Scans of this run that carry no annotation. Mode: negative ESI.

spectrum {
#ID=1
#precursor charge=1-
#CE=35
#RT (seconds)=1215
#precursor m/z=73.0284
61.133	21
67.612	21
70.547	26
73.028	1000
}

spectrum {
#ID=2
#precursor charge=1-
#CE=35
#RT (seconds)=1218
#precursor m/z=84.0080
66.616	845
70.059	964
81.776	1000
}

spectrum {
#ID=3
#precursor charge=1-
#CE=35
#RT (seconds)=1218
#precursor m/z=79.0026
60.992	1000
}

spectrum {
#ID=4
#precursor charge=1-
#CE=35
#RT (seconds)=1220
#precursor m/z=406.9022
67.146	81
75.662	81
87.257	91
102.133	89
177.257	96
274.893	1000
292.904	441
}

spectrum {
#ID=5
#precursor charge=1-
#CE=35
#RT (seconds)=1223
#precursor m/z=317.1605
51.975	590
53.396	582
54.271	613
58.504	589
67.152	635
87.007	1000
176.552	668
206.313	603
}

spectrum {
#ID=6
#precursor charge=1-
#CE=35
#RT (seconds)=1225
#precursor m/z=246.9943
60.992	1000
}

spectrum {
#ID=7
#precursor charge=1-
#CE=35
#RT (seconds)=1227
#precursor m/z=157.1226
64.023	21
74.993	39
90.970	57
113.060	90
113.096	31
157.123	1000
}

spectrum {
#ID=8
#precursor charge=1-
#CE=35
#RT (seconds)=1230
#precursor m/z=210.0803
75.863	43
79.956	44
163.284	53
166.054	1000
192.901	46
208.578	55
}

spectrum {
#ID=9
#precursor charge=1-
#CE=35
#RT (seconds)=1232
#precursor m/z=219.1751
57.033	71
83.077	36
91.078	47
100.070	40
201.113	62
219.175	1000
}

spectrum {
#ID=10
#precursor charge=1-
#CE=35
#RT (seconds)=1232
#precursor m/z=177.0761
73.028	1000
91.079	162
159.066	292
177.077	414
}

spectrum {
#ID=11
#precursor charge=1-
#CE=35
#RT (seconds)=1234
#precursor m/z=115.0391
53.048	60
59.013	295
59.901	64
71.012	78
71.049	1000
91.076	119
91.081	85
97.028	281
115.039	536
}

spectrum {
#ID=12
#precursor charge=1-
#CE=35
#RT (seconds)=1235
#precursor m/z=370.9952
60.992	1000
91.076	37
}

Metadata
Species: Mus musculus
MS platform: Thermo Q Exactive Orbitrap
Treatment: IL-2 and IL-15 stimulation
Material: primary NK cells from spleen
Study: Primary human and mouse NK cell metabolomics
